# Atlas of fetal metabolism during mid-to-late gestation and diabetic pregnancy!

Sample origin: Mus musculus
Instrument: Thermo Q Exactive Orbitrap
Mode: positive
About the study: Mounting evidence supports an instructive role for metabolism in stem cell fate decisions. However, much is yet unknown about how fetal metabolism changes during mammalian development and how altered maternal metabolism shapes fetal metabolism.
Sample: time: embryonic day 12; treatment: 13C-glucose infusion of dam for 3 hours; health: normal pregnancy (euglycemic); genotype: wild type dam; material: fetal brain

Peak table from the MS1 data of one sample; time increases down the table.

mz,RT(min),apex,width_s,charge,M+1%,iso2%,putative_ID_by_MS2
323.304,1.65,5.6e5,23,-,-,-,
111.080,1.65,5.2e5,31,-,-,-,
267.122,1.65,5.0e5,23,-,-,-,
184.169,1.65,4.9e5,34,-,-,-,
83.085,1.65,4.8e5,26,-,-,-,
272.185,1.65,4.4e5,17,-,-,-,
564.915,1.65,4.2e5,17,-,-,-,
659.516,1.65,4.0e5,17,-,-,-,
123.117,1.65,4.0e5,25,-,-,-,
362.758,1.65,3.7e5,28,-,-,-,
485.357,1.65,3.7e5,17,-,-,-,
91.286,1.65,3.6e5,34,-,-,-,
118.065,1.65,3.1e5,34,-,-,-,
278.247,1.69,1.8e7,26,1,20,6,
256.262,1.69,1.5e7,31,1,18,2,
282.326,1.69,3.3e6,17,1,17,-,
282.151,1.69,2.9e6,26,1,22,-,
316.283,1.69,2.9e6,23,1,21,-,
312.252,1.69,2.4e6,26,1,27,-,
314.268,1.69,2.1e6,23,1,17,-,
404.218,1.69,2.0e6,26,1,27,48,
282.400,1.69,1.7e6,14,1,22,-,
387.191,1.69,1.7e6,26,1,19,-,
509.502,1.69,1.5e6,23,1,36,-,
228.231,1.69,1.3e6,23,1,19,-,
563.685,1.69,1.3e6,14,1,37,-,
420.200,1.69,1.2e6,23,1,25,-,
282.340,1.69,1.1e6,20,-,-,-,
280.137,1.69,9.7e5,26,1,21,-,
280.310,1.69,9.5e5,14,-,-,-,
292.226,1.69,9.1e5,23,-,-,-,
579.543,1.69,8.7e5,26,1,53,-,
403.174,1.69,8.5e5,20,1,44,-,
328.247,1.69,8.4e5,26,-,-,-,
270.242,1.69,7.2e5,17,-,-,-,
320.255,1.69,5.5e5,23,-,-,-,
511.518,1.69,5.1e5,26,-,-,-,
308.221,1.69,4.9e5,20,-,-,-,
390.320,1.69,4.8e5,28,-,-,-,
189.111,1.69,4.7e5,25,-,-,-,
703.572,1.69,4.6e5,37,-,-,-,
261.220,1.69,4.4e5,20,-,-,-,
71.085,1.69,3.6e5,26,-,-,-,
358.366,1.69,3.6e5,28,-,-,-,
395.299,1.69,3.4e5,15,-,-,-,
357.237,1.69,3.3e5,23,-,-,-,
226.216,1.69,3.2e5,28,-,-,-,
273.289,1.69,3.0e5,31,-,-,-,
316.320,1.74,4.9e6,28,1,23,-,C19H42NO2+
212.164,1.74,2.4e6,26,1,15,-,
524.369,1.74,1.6e6,23,1,33,-,
310.236,1.74,1.6e6,23,1,22,-,
419.168,1.74,1.4e6,20,1,25,-,
481.471,1.74,1.0e6,17,-,-,-,
200.200,1.74,9.9e5,23,-,-,-,
283.116,1.74,8.7e5,20,-,-,-,
522.354,1.74,8.1e5,20,1,41,-,
436.195,1.74,7.9e5,20,-,-,-,
276.231,1.74,7.4e5,23,-,-,-,
330.335,1.74,6.9e5,23,-,-,-,
219.186,1.74,6.4e5,20,-,-,-,
280.384,1.74,5.5e5,31,-,-,-,
401.158,1.74,5.4e5,18,-,-,-,
282.346,1.74,5.2e5,31,-,-,-,
170.153,1.74,4.3e5,37,-,-,-,
274.083,1.74,4.1e5,20,-,-,-,
251.184,1.74,3.8e5,12,-,-,-,
296.184,1.74,3.8e5,17,-,-,-,
577.529,1.74,3.6e5,17,-,-,-,
400.340,1.74,3.5e5,18,-,-,-,
280.198,1.74,3.1e5,17,-,-,-,
72.044,1.74,3.1e5,43,-,-,-,
209.153,1.74,3.0e5,17,-,-,-,
288.288,1.79,1.8e7,26,1,18,2,
258.278,1.79,6.7e6,20,1,21,-,
496.338,1.79,4.7e6,20,1,25,7,
163.132,1.79,2.8e6,15,-,-,-,
200.164,1.79,2.0e6,23,-,-,-,
325.247,1.79,1.5e6,23,1,34,-,
198.148,1.79,1.5e6,20,-,-,-,
228.195,1.79,1.1e6,23,1,16,-,
180.159,1.79,9.5e5,18,-,-,-,
203.138,1.79,5.2e5,20,-,-,-,
360.200,1.79,5.0e5,15,-,-,-,
502.293,1.79,4.5e5,18,-,-,-,
520.337,1.79,4.3e5,18,-,-,-,
246.205,1.79,4.1e5,12,-,-,-,
494.322,1.79,3.9e5,18,-,-,-,
292.239,1.79,3.8e5,18,-,-,-,
242.174,1.79,3.6e5,31,-,-,-,
454.291,1.79,3.5e5,18,-,-,-,
311.231,1.79,3.3e5,15,-,-,-,
544.337,1.79,3.2e5,18,-,-,-,
214.179,1.79,3.2e5,20,-,-,-,
352.244,1.79,3.1e5,40,-,-,-,
230.247,1.84,1.5e7,20,1,14,-,
155.106,1.84,6.5e6,23,1,10,-,C9H15O2+
199.143,1.84,2.8e6,17,-,-,-,
186.148,1.84,1.5e6,18,-,-,-,
172.108,1.84,8.0e5,23,-,-,-,
172.072,1.84,7.5e5,12,-,-,-,
244.190,1.84,5.3e5,18,-,-,-,
227.163,1.84,5.1e5,18,-,-,-,
264.208,1.84,4.8e5,15,-,-,-,
172.139,1.84,4.1e5,18,-,-,-,
309.226,1.84,4.0e5,20,-,-,-,
173.130,1.84,3.8e5,14,-,-,-,
189.159,1.84,3.8e5,26,-,-,-,
172.133,1.89,8.8e7,20,1,10,-,C9H18NO2+
109.101,1.89,3.4e6,17,1,9,-,
241.190,1.89,2.7e6,14,-,-,-,
453.403,1.89,2.3e6,20,1,31,-,
182.153,1.89,2.2e6,34,-,-,-,
301.284,1.89,1.0e6,15,-,-,-,
173.117,1.89,9.7e5,20,-,-,-,
282.221,1.89,8.8e5,11,-,-,-,
171.149,1.89,6.6e5,88,-,-,-,
344.226,1.89,5.5e5,9,-,-,-,
282.247,1.89,4.1e5,17,-,-,-,
343.294,1.89,4.0e5,14,-,-,-,
193.143,1.89,3.9e5,11,-,-,-,
451.388,1.89,3.6e5,23,-,-,-,
563.181,1.89,3.1e5,14,-,-,-,
158.117,1.94,1.2e7,23,1,9,-,C8H16NO2+
302.195,1.94,3.5e6,11,1,18,-,
290.195,1.94,3.4e6,14,1,17,-,
228.159,1.94,3.1e6,11,1,15,-,
135.101,1.94,1.8e6,11,-,-,-,
603.339,1.94,1.4e6,11,-,-,-,
229.190,1.94,1.4e6,11,-,-,-,
210.148,1.94,1.3e6,37,1,18,27,
341.242,1.94,1.2e6,14,-,-,-,
221.169,1.94,1.1e6,20,2,28,-,
354.166,1.94,1.0e6,8,-,-,-,
141.090,1.94,9.3e5,17,-,-,-,
190.143,1.94,8.5e5,11,-,-,-,
215.175,1.94,7.5e5,11,-,-,-,
242.138,1.94,7.2e5,14,-,-,-,
185.128,1.94,5.4e5,14,-,-,-,
152.128,1.94,4.9e5,23,-,-,-,
137.096,1.94,3.8e5,34,-,-,-,
165.112,1.94,3.0e5,8,-,-,-,
95.085,1.94,2.9e5,43,-,-,-,
192.159,1.98,2.8e8,11,1,10,-,Triisopropanolamine; C9H21NO3 [M+H]+
275.141,1.98,2.4e7,11,1,13,4,C12H23N2O3S+
174.148,1.98,3.3e6,14,-,-,-,
256.130,1.98,2.4e6,8,-,-,-,
216.159,1.98,1.5e6,11,-,-,-,
256.174,1.98,1.5e6,8,-,-,-,
332.162,1.98,7.3e5,8,-,-,-,
218.155,1.98,4.9e5,8,-,-,-,
289.156,1.98,4.1e5,14,-,-,-,
167.106,1.98,3.9e5,17,-,-,-,
185.116,1.98,3.3e5,17,-,-,-,
283.237,1.98,3.3e5,14,-,-,-,
226.143,1.98,3.2e5,11,-,-,-,
201.159,2.03,5.2e7,11,1,10,-,
160.133,2.03,1.2e7,15,-,-,-,C8H18NO2+
184.133,2.03,3.9e6,11,-,-,-,
261.126,2.03,2.5e6,9,1,10,-,
247.165,2.03,1.5e6,11,-,-,-,
275.195,2.03,1.3e6,17,-,-,-,
202.143,2.03,9.8e5,20,-,-,-,
156.138,2.03,9.3e5,17,-,-,-,
195.122,2.03,7.9e5,11,-,-,-,
143.106,2.03,7.0e5,17,-,-,-,
310.221,2.03,4.3e5,20,-,-,-,
441.403,2.03,3.9e5,11,-,-,-,
229.154,2.03,3.6e5,20,-,-,-,
244.153,2.03,3.0e5,29,-,-,-,
171.112,2.08,1.8e6,247,-,-,-,C8H15N2O2+
187.143,2.08,1.3e6,20,-,-,-,
200.144,2.08,9.4e5,23,-,-,-,
304.259,2.13,6.9e5,24,1,19,-,
192.186,2.13,4.6e5,17,-,-,-,
462.296,2.17,5.8e5,18,1,25,-,
469.398,2.17,5.7e5,30,1,30,-,
151.096,2.17,3.5e5,24,-,-,-,
385.341,2.17,3.4e5,58,-,-,-,
342.310,2.17,3.1e5,60,-,-,-,
188.128,2.23,1.5e7,58,1,9,-,C9H18NO3+
198.052,2.23,5.5e6,24,1,5,-,
181.025,2.23,3.2e6,24,1,5,-,
156.101,2.23,1.1e6,43,1,10,-,
222.052,2.23,4.4e5,27,-,-,-,
208.154,2.27,1.1e6,37,1,11,-,
210.109,2.27,7.0e5,52,-,-,-,
282.407,2.27,3.6e5,22,-,-,-,
298.095,2.38,2.6e6,37,1,16,4,5'-methylthioadenosine; C11H15N5O3S [M+H]+
214.154,2.38,1.1e6,46,1,14,-,
144.065,2.38,4.2e5,56,1,15,26,
144.982,2.53,3.2e5,40,-,-,-,
123.055,2.58,7.3e6,28,1,7,-,C6H6N2O [M+H]+
202.179,2.58,1.3e6,37,1,12,-,
246.169,2.64,6.9e5,50,1,12,-,
153.065,2.69,8.1e5,34,1,8,-,
176.128,2.74,7.4e5,34,1,10,-,
291.190,2.74,3.5e5,52,1,16,-,
200.139,2.79,3.0e5,37,1,11,-,
234.160,2.89,1.7e6,47,1,13,8,
174.112,2.89,4.2e5,50,-,-,-,
232.153,2.94,5.8e6,50,1,19,-,C11H22NO4+
168.065,2.94,3.6e5,31,1,10,-,
134.081,3.21,3.3e5,35,1,6,-,
242.099,3.31,1.3e6,44,1,8,1,
234.076,3.31,6.9e5,277,1,8,5,
134.027,3.37,5.8e5,38,1,5,-,
220.117,3.42,1.4e7,51,1,10,1,pantothenic acid; C9H17NO5 [M+H]+
268.103,3.42,1.7e6,41,1,15,5,C10H13N5O4 [M+H]+
136.061,3.69,4.7e6,32,1,8,1,
132.065,3.69,1.0e6,51,1,9,5,C5H10NO3+
166.086,3.79,1.0e7,16,-,-,-,C9H12NO2+
114.066,3.84,5.1e6,32,1,4,-,
166.072,3.84,3.8e5,16,1,11,-,
218.138,3.89,1.6e6,48,1,20,-,
158.117,3.95,1.9e6,38,1,9,-,C8H16NO2+
377.172,3.95,3.5e5,26,1,17,-,
166.086,4.00,2.3e7,20,1,11,-,C9H12NO2+
120.081,4.00,2.6e6,26,1,8,-,C8H10N+
184.117,4.11,4.2e5,32,1,7,-,C6H18NO5+
362.084,4.11,4.0e5,38,1,17,6,
189.073,4.16,3.0e5,29,1,6,-,
137.080,4.22,2.6e6,23,1,5,-,
154.107,4.22,8.6e5,23,1,5,-,
104.071,4.27,1.2e6,165,-,-,-,
118.086,4.27,7.9e5,152,-,-,-,C5H12NO2+
132.102,4.32,2.5e7,13,1,8,1,
88.076,4.32,1.6e6,16,1,5,-,
86.097,4.32,7.9e5,13,1,8,-,
137.045,4.38,1.5e6,25,1,8,-,
262.164,4.38,3.2e5,41,1,13,-,
144.101,4.43,6.1e6,28,1,7,-,C7H14NO2+
209.091,4.43,2.5e6,25,1,11,-,Kynurenine; C10H12N2O3 [M+H]+
228.097,4.43,5.0e5,32,1,14,-,
268.139,4.43,4.7e5,28,1,15,-,
343.188,4.43,4.4e5,35,1,13,-,
132.118,4.43,3.4e5,13,1,6,-,
162.075,4.48,2.1e6,25,1,18,15,Glutamic acid gamma methyl ester; C6H11NO4 [M+H]+
132.085,4.48,3.0e5,38,1,8,-,
204.114,4.53,4.4e5,31,1,14,26,
204.199,4.53,4.2e5,31,1,14,22,
121.072,4.58,4.2e6,12,1,6,-,
204.156,4.58,6.6e5,28,1,14,21,
204.044,4.58,5.5e5,19,1,15,21,
204.122,4.64,8.0e7,34,1,15,21,C9H18NO4+
118.086,4.64,4.2e7,9,1,10,-,
204.091,4.69,6.7e5,31,1,15,22,
204.112,4.69,5.4e5,34,-,-,-,
204.130,4.69,4.2e5,28,1,21,24,
118.072,4.74,1.5e6,19,1,6,-,
118.089,4.74,1.4e6,31,1,3,42,
118.091,4.74,8.3e5,28,1,6,71,
86.097,4.74,8.0e5,22,-,-,-,
118.081,4.74,5.5e5,12,-,-,-,
204.151,4.74,4.2e5,25,1,14,21,
118.093,4.74,3.8e5,25,1,12,46,
204.047,4.74,3.7e5,31,-,-,-,
133.031,4.79,1.6e6,12,1,7,4,
118.090,4.79,1.1e6,31,1,4,54,
118.098,4.79,1.0e6,16,1,6,17,
118.082,4.79,9.1e5,25,-,-,-,
189.086,4.79,4.0e5,34,1,10,-,Aceglutamide; C7H12N2O4 [M+H]+
150.058,4.85,2.2e7,28,1,6,5,Methionine; C5H11NO2S [M+H]+
118.100,4.85,1.2e6,31,1,6,-,
118.119,4.85,1.0e6,16,1,5,-,
112.050,4.85,6.0e5,31,1,6,-,
119.083,4.85,5.1e5,19,-,-,-,
118.095,4.85,4.4e5,25,-,-,-,
118.086,4.90,1.3e8,31,1,6,-,
248.148,4.90,3.7e6,34,1,15,11,CAR 4:0;O; C11H21NO5 [M+H]+
235.164,4.90,5.3e5,25,1,13,-,
361.144,4.90,3.4e5,34,1,14,12,
118.072,4.95,1.4e6,16,1,6,-,
118.101,4.95,1.3e6,31,1,5,-,
118.068,4.95,4.3e5,19,-,-,-,
227.078,4.95,3.0e5,19,-,-,-,
118.052,5.00,1.0e6,25,1,6,-,
119.083,5.00,4.6e5,25,-,-,-,
205.096,5.05,5.6e6,28,1,12,1,
188.070,5.05,2.0e6,25,1,12,-,
118.121,5.05,9.7e5,15,-,-,-,
118.073,5.05,8.7e5,18,-,-,-,
118.082,5.05,7.0e5,12,-,-,-,
148.060,5.05,5.9e5,34,1,8,12,
118.053,5.05,5.4e5,9,1,12,-,
416.183,5.10,3.3e5,25,1,20,-,
350.102,5.16,8.0e5,16,1,12,4,
157.060,5.16,4.3e5,28,1,7,-,
315.157,5.16,3.6e5,47,1,15,-,
138.054,5.21,2.3e6,28,1,8,-,
405.140,5.21,7.3e5,19,1,16,-,
166.086,5.21,5.9e5,31,1,10,-,C9H12NO2+
332.145,5.21,4.2e5,22,1,12,-,
434.120,5.21,3.3e5,31,1,14,9,
201.052,5.26,5.5e6,25,1,5,1,
223.033,5.26,1.0e6,31,1,5,-,
304.114,5.26,6.1e5,19,1,9,-,
423.077,5.26,4.3e5,22,1,11,-,
401.095,5.26,3.5e5,19,1,11,-,
218.078,5.26,3.5e5,25,1,6,-,
134.117,5.31,3.5e6,28,1,7,-,Diisopropanolamine; C6H15NO2 [M+H]+
148.096,5.37,2.3e6,25,1,6,-,Hydroxyisoleucine; C6H13NO3 [M+H]+
244.092,5.37,5.4e5,28,1,11,-,
175.071,5.37,4.7e5,25,1,9,5,
318.130,5.42,1.3e6,19,1,10,-,
104.071,5.52,1.9e6,56,1,5,-,
329.172,5.52,4.7e5,25,1,12,-,
72.081,5.57,8.7e5,22,1,6,-,
173.091,5.57,4.9e5,25,1,9,-,
116.070,5.63,8.0e6,16,-,-,-,
130.086,5.63,4.3e6,22,1,8,1,C6H12NO2+
152.056,5.63,6.1e5,25,1,8,-,
194.102,5.63,5.3e5,22,1,9,9,
282.118,5.63,4.2e5,25,1,11,-,
170.092,5.68,3.6e6,25,1,8,1,C7H12N3O2+
116.087,5.79,3.7e5,25,-,-,-,
116.037,5.84,1.7e6,16,1,7,-,
70.066,5.84,1.3e6,12,1,8,3,
133.060,5.84,6.5e5,25,-,-,-,
116.105,5.84,4.8e5,16,-,-,-,
116.081,5.84,3.7e5,16,-,-,-,
189.123,5.84,3.6e5,28,-,-,-,
116.070,5.89,2.1e8,16,1,7,2,
117.074,5.89,1.5e7,16,1,6,5,
160.096,5.89,3.6e5,28,-,-,-,C7H14NO3+
231.133,5.94,4.6e6,25,1,14,4,C10H19N2O4+
116.067,5.94,3.8e6,22,1,3,25,
116.084,5.94,2.5e6,28,1,5,-,
327.157,5.94,2.5e6,34,1,13,4,
160.132,5.94,9.5e5,16,-,-,-,
116.065,5.94,8.9e5,22,1,12,7,
117.068,5.94,7.4e5,16,-,-,-,
138.052,5.94,6.8e5,19,-,-,-,
116.064,5.94,4.8e5,22,-,-,-,
272.079,5.94,3.8e5,28,-,-,-,
136.075,5.94,3.1e5,25,-,-,-,
162.111,5.99,1.6e7,16,-,-,-,
182.080,5.99,3.7e6,28,1,9,-,Tyrosine; C9H11NO3 [M+H]+
116.103,5.99,2.2e6,22,1,7,2,
116.083,5.99,2.1e6,19,1,9,-,
116.056,5.99,1.9e6,19,1,7,3,
116.036,5.99,1.2e6,22,-,-,-,
116.076,5.99,8.2e5,13,-,-,-,
116.088,5.99,5.9e5,19,-,-,-,
198.088,5.99,4.6e5,19,-,-,-,
116.052,5.99,4.4e5,19,1,8,-,
116.070,6.05,2.0e8,16,1,0,2,
122.081,6.05,3.2e6,9,-,-,-,
117.068,6.05,7.7e5,25,-,-,-,
163.115,6.10,8.3e6,9,-,-,-,
166.052,6.10,1.5e6,25,1,7,5,Methionine sulfoxide; C5H11NO3S [M+H]+
146.081,6.10,6.5e5,22,1,8,-,C6H12NO3+
162.166,6.15,8.9e5,12,1,12,-,
162.056,6.20,1.4e6,12,-,-,-,
162.084,6.20,4.1e5,25,-,-,-,
143.081,6.20,3.6e5,25,-,-,-,
162.112,6.25,2.5e8,25,1,8,1,C7H16NO3+
122.081,6.25,1.3e7,22,1,4,1,
161.136,6.25,5.3e6,22,1,7,4,
333.167,6.25,1.7e6,28,1,12,4,
160.110,6.25,5.6e5,16,-,-,-,
160.126,6.25,4.5e5,22,-,-,-,
160.080,6.25,4.2e5,19,1,11,38,
197.089,6.25,3.7e5,19,-,-,-,
116.076,6.25,3.4e5,47,-,-,-,
116.105,6.25,3.1e5,12,-,-,-,
160.188,6.25,2.9e5,12,-,-,-,
160.133,6.30,6.0e7,22,1,0,4,
146.117,6.30,2.6e6,22,1,8,-,C7H16NO2+
162.105,6.30,1.7e6,28,-,-,-,
162.107,6.30,1.6e6,25,-,-,-,
385.127,6.30,1.0e6,25,1,16,-,C14H20N6O5S [M+H]+
163.109,6.30,9.7e5,25,-,-,-,
162.103,6.30,6.0e5,28,-,-,-,
162.101,6.30,3.9e5,28,-,-,-,
162.125,6.30,3.6e5,16,-,-,-,
175.107,6.35,4.7e6,25,1,8,1,
162.058,6.35,1.7e6,16,1,7,-,
162.092,6.35,1.3e6,16,1,7,-,
247.057,6.35,4.4e5,22,-,-,-,
160.079,6.35,3.3e5,22,1,14,50,
160.113,6.35,2.9e5,13,-,-,-,
104.071,6.41,2.5e6,48,1,4,-,
162.139,6.46,3.9e5,28,-,-,-,
202.070,6.52,1.1e6,23,-,-,-,C8H12NO5+
284.133,6.52,6.7e5,26,1,12,8,C10H22NO8+
180.086,6.52,4.2e5,19,-,-,-,C6H14NO5+
203.074,6.52,3.2e5,23,-,-,-,
322.105,6.57,5.2e5,19,1,14,4,
239.138,6.57,4.4e5,54,1,16,-,
118.086,6.62,1.7e6,47,-,-,-,
132.065,6.62,5.5e5,13,-,-,-,
349.116,6.62,4.8e5,23,1,14,-,
229.117,6.68,4.4e5,48,1,10,-,
315.157,6.68,3.2e5,45,1,11,-,
134.081,6.73,6.3e5,26,1,5,-,
148.096,6.73,4.3e5,23,1,7,-,
205.068,6.73,3.5e5,23,1,11,-,
212.094,6.78,2.6e7,41,1,7,4,C7H18NO4S+
191.102,6.78,7.1e5,19,1,7,-,
